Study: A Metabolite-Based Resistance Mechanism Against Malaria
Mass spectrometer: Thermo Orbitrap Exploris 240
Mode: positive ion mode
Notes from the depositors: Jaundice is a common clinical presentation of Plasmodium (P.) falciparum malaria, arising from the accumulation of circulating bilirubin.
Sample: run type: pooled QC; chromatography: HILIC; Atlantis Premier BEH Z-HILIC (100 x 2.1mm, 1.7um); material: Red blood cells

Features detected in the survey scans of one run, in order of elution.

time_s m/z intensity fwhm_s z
294 171.103 3.9e5 18 -
294 196.094 2.3e5 14 -
294 787.274 1.5e5 18 1
294 495.342 1.2e5 17 1
295 121.084 3.8e5 17 -
295 205.120 3.6e5 8 1
295 171.149 3.0e5 243 -
295 782.257 2.8e5 19 1
295 132.098 2.7e5 8 -
295 149.059 2.6e5 16 -
295 132.105 2.6e5 6 -
295 167.083 1.4e5 15 -
295 103.054 9.4e4 15 -
295 210.050 8.5e4 20 -
296 204.108 1.1e5 12 -
296 85.028 1.1e5 21 -
296 540.446 7.5e4 18 -
297 137.071 2.9e5 15 -
297 204.114 2.5e5 10 -
297 204.112 1.8e5 10 -
297 100.112 1.3e5 6 -
297 133.099 1.2e5 8 -
297 204.110 1.1e5 18 -
297 204.163 9.0e4 17 -
297 407.238 7.4e4 22 -
297 132.094 7.4e4 20 -
298 166.082 2.5e5 5 -
298 268.011 9.4e4 19 -
298 282.181 6.8e4 9 -
299 60.044 5.5e5 13 -
299 85.028 1.7e5 23 -
299 205.132 8.0e4 10 -
300 205.120 4.2e5 7 -
300 132.098 3.9e5 5 -
302 240.123 1.8e5 18 1
302 145.049 1.3e5 30 -
302 353.100 9.2e4 16 -
302 92.110 4.7e5 9 -
302 173.110 1.1e5 5 -
302 162.112 8.5e4 7 -
302 794.547 7.7e4 18 -
303 461.358 2.4e5 23 -
303 619.163 1.2e5 15 -
303 120.102 9.3e4 39 -
303 85.027 7.6e4 24 -
304 158.117 4.2e5 16 1
304 123.055 2.2e5 45 -
304 207.130 9.4e4 33 -
304 204.084 8.4e4 25 -
304 745.275 7.0e4 18 -
304 204.097 6.6e4 9 -
304 132.081 6.5e4 13 -
305 92.110 6.1e5 11 -
306 234.027 1.2e5 16 -
306 100.112 1.0e5 11 -
306 243.170 9.4e4 33 -
307 87.100 4.5e5 16 -
307 79.021 4.4e5 6 -
307 138.116 3.0e5 16 -
307 319.222 7.8e4 18 -
308 60.044 4.3e5 9 -
308 133.099 2.6e5 15 -
308 275.053 1.5e5 16 -
308 319.116 1.1e5 13 -
308 341.098 9.0e4 10 -
308 754.287 8.9e4 16 1
308 447.202 8.8e4 6 -
309 205.120 3.5e5 17 -
309 212.106 1.0e5 40 -
309 173.128 9.7e4 16 -
309 341.243 6.5e4 41 -
310 620.166 7.0e4 11 -
311 307.044 1.1e5 15 -
311 462.361 8.2e4 17 -
312 269.088 6.9e4 13 -
313 181.988 7.5e4 27 -
313 195.122 3.8e5 9 -
315 79.021 4.2e5 12 -
315 85.028 1.2e5 7 -
315 700.137 6.8e4 9 -
316 184.985 3.0e5 91 -
316 204.135 1.3e5 16 -
316 100.112 1.0e5 17 -
316 706.218 7.7e4 6 -
317 206.127 5.9e5 11 -
317 144.102 4.3e5 4 -
318 194.117 1.9e5 15 -
318 199.180 1.3e5 155 1
319 374.301 1.2e5 13 1
319 201.131 1.2e5 23 -
319 707.490 8.4e4 14 -
320 186.981 1.4e5 278 -
321 195.123 4.4e5 134 -
321 192.123 4.3e5 66 -
321 202.144 1.6e5 18 -
321 122.071 1.2e5 5 -
321 159.149 1.1e5 13 1
322 166.086 4.3e5 26 -
322 142.086 9.3e4 18 -
322 330.088 7.8e4 17 -
